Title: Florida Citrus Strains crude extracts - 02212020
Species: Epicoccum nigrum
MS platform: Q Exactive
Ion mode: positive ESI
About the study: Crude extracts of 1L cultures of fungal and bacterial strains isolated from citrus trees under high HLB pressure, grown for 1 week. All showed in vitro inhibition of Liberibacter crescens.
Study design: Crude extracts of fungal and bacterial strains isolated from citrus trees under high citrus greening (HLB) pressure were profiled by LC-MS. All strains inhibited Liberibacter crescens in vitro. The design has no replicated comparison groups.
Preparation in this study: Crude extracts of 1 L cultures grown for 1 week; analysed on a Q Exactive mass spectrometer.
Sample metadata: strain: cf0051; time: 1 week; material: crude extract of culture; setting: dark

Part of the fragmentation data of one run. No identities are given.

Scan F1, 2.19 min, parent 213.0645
{"peaks": [[84.960,9],[86.097,6],[88.022,127],[98.061,41],[123.081,8],[136.040,6],[139.087,15],[151.073,257],[153.090,10],[157.080,9],[163.073,32],[165.089,24],[167.082,8],[172.117,7],[177.091,5],[181.084,6],[183.100,6],[185.074,60],[195.063,9],[195.099,10],[196.061,8],[213.066,999]]}

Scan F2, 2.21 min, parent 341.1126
{"peaks": [[84.045,44],[84.082,439],[86.061,21],[97.029,31],[143.032,999],[175.124,21],[180.103,68],[181.134,30],[197.129,202],[198.113,85],[203.119,25],[221.069,191],[239.087,35],[249.124,227],[277.156,308],[279.118,28],[295.167,126],[296.095,32],[301.126,36],[305.151,159],[323.162,43]]}

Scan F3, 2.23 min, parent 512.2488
{"peaks": [[173.055,179],[205.082,145],[235.092,256],[237.108,106],[238.105,39],[249.108,999],[252.087,25],[261.124,23],[267.118,80],[297.129,225]]}

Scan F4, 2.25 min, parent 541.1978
{"peaks": [[299.071,67],[317.082,999],[335.093,741],[345.077,794],[363.088,325],[386.105,22]]}

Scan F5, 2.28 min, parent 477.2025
{"peaks": [[84.961,290],[88.924,46],[101.090,48],[143.005,52],[215.972,80],[217.121,53],[218.078,61],[266.101,143],[271.098,185],[281.083,88],[289.108,98],[293.362,53],[299.092,999],[317.103,396],[443.037,50],[446.891,50]]}

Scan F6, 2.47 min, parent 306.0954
{"peaks": [[123.080,46],[124.084,24],[146.061,21],[151.074,23],[163.073,99],[164.077,81],[164.094,43],[174.053,999],[180.089,148],[181.084,30],[182.087,37],[195.100,29],[196.102,43],[219.093,24],[226.114,49],[274.167,134],[288.087,21],[288.114,356],[288.161,40],[306.096,655]]}

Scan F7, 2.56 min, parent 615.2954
{"peaks": [[173.055,47],[203.066,131],[217.082,34],[249.108,999],[265.103,109],[279.119,58],[281.135,39],[311.145,196],[327.141,53]]}

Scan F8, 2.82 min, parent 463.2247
{"peaks": [[205.082,255],[237.108,108],[249.108,999],[463.221,403]]}

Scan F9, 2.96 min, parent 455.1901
{"peaks": [[165.089,199],[195.100,116],[210.093,5],[210.112,16],[217.082,14],[232.094,5],[249.109,19],[261.109,7],[267.157,15],[268.058,7],[268.162,16],[271.154,7],[275.068,18],[281.105,6],[293.134,78],[295.150,9],[309.097,24],[349.095,5],[391.135,11],[393.151,8],[423.162,72],[455.188,999]]}

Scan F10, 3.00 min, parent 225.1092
{"peaks": [[101.043,34],[103.039,31],[163.073,999],[165.089,101],[179.037,107],[179.119,312],[195.100,30],[207.031,22],[207.114,108],[225.106,45]]}

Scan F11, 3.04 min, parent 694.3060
{"peaks": [[217.082,360],[249.108,521],[279.119,999],[293.134,129],[311.144,22],[341.156,246],[344.111,24],[376.138,120]]}

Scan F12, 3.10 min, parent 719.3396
{"peaks": [[185.055,641],[217.082,40],[247.092,999],[261.108,289],[279.118,21],[309.129,838],[323.145,113],[371.166,195]]}

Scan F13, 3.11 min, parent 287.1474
{"peaks": [[151.073,44],[163.073,999],[177.089,208],[181.084,49],[195.100,39],[207.100,118],[225.110,165]]}

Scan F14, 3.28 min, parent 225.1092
{"peaks": [[95.061,23],[99.045,35],[105.071,28],[119.086,26],[121.102,23],[123.056,129],[137.071,24],[137.108,29],[147.117,27],[149.097,39],[151.051,36],[161.133,25],[163.073,999],[165.067,579],[165.089,86],[165.103,28],[179.119,212],[195.030,40],[195.100,26],[207.114,403],[207.152,26],[210.053,82]]}

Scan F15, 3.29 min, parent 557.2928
{"peaks": [[137.069,999],[145.038,49],[151.073,150],[163.049,149],[163.073,357],[165.089,840],[177.090,155],[195.100,985],[207.100,187],[219.981,31],[225.111,112],[227.126,47],[239.127,89],[257.136,41],[269.136,61],[271.153,76],[283.153,44],[285.097,599],[287.145,31],[289.164,33],[417.121,38],[495.254,43]]}

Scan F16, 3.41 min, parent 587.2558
{"peaks": [[185.055,86],[217.082,20],[239.080,31],[247.092,132],[261.108,999],[279.119,44],[309.129,281],[323.145,373],[371.166,100]]}

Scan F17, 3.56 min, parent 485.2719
{"peaks": [[151.073,74],[163.073,30],[165.089,692],[177.089,37],[180.066,23],[195.100,999],[207.100,33],[227.126,215],[239.127,33],[357.164,28],[389.193,29]]}

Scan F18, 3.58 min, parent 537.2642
{"peaks": [[205.082,195],[217.082,39],[237.108,165],[249.108,742],[261.108,616],[281.135,30],[293.134,187],[325.160,69],[337.160,156],[475.227,999],[507.253,98]]}

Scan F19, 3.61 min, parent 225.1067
{"peaks": [[86.061,21],[100.113,23],[113.061,23],[137.108,22],[151.051,82],[163.073,999],[165.089,53],[179.119,82],[197.129,49],[207.114,110],[225.103,62]]}

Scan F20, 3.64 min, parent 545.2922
{"peaks": [[151.073,278],[153.089,39],[163.073,609],[165.089,281],[177.089,825],[183.099,52],[195.100,303],[197.116,44],[207.100,999],[209.116,50],[213.111,48],[225.111,83],[227.125,58],[239.126,428],[253.142,38],[269.137,479],[283.152,159],[287.147,80],[301.163,147],[357.166,73],[389.192,78],[421.217,37]]}

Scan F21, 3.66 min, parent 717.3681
{"peaks": [[217.082,57],[249.109,28],[261.108,579],[263.124,41],[293.134,999],[323.145,337],[325.161,168],[337.161,586],[355.171,392],[385.181,129]]}

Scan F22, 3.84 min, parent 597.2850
{"peaks": [[205.082,83],[217.082,68],[249.108,212],[261.108,185],[279.119,36],[281.134,49],[291.118,46],[293.134,207],[325.161,64],[337.161,215],[355.171,40],[367.172,51],[409.134,37],[411.174,107],[443.200,349],[473.210,44],[475.227,999],[487.224,36],[505.238,133],[507.253,438],[519.253,105],[537.262,75]]}

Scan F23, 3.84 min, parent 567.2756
{"peaks": [[173.056,70],[205.082,255],[217.082,108],[237.108,82],[249.108,960],[261.108,617],[267.118,49],[279.119,267],[281.135,170],[293.134,277],[311.143,26],[323.145,39],[325.161,260],[337.161,522],[369.188,28],[379.134,25],[443.200,130],[475.227,999],[505.238,277],[507.254,381],[519.254,136],[537.264,60]]}

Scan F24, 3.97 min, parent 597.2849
{"peaks": [[185.055,38],[205.082,105],[217.082,139],[225.081,53],[237.108,73],[243.091,201],[249.108,767],[261.107,614],[279.119,58],[281.134,248],[293.134,278],[337.160,112],[411.212,275],[443.200,330],[473.212,57],[475.227,999],[487.227,436],[505.237,160],[507.253,309],[519.253,178],[537.263,67],[549.263,61]]}

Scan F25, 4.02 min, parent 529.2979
{"peaks": [[153.089,145],[163.073,205],[165.089,756],[177.089,999],[179.105,81],[183.100,125],[195.100,730],[207.100,911],[209.115,119],[223.131,339],[225.110,165],[237.110,125],[239.126,205],[241.141,86],[253.141,182],[269.136,87],[271.152,75],[283.152,508],[301.163,94],[357.165,108],[401.192,68],[433.218,147]]}

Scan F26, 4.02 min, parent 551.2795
{"peaks": [[205.082,129],[237.108,53],[249.108,338],[261.108,21],[293.134,283],[325.161,300],[337.161,999],[369.187,169],[551.279,276]]}

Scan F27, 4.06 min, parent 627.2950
{"peaks": [[205.082,211],[217.082,198],[249.108,500],[261.108,713],[281.135,104],[293.134,504],[325.162,79],[337.161,92],[411.176,74],[443.200,418],[455.200,290],[473.211,67],[475.227,999],[487.227,415],[505.238,219],[507.253,461],[517.238,155],[519.254,208],[535.246,100],[537.264,156],[549.266,109],[565.255,62]]}

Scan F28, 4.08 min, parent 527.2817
{"peaks": [[151.073,80],[153.089,44],[163.073,445],[165.089,370],[177.089,999],[195.100,445],[207.100,986],[209.115,36],[223.131,67],[225.111,44],[227.126,73],[237.110,42],[239.126,273],[253.142,76],[269.137,340],[283.152,331],[287.148,48],[298.014,31],[301.163,92],[357.166,30],[433.218,37],[481.241,67]]}

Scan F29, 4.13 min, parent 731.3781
{"peaks": [[261.108,153],[293.133,29],[323.145,92],[337.161,350],[369.187,999],[385.182,43]]}

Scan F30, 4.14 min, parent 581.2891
{"peaks": [[205.082,108],[217.082,165],[237.109,28],[249.108,653],[261.108,359],[281.134,250],[293.134,631],[323.145,21],[325.161,155],[337.161,838],[338.163,32],[369.187,103],[487.227,76],[519.253,999],[551.280,273]]}
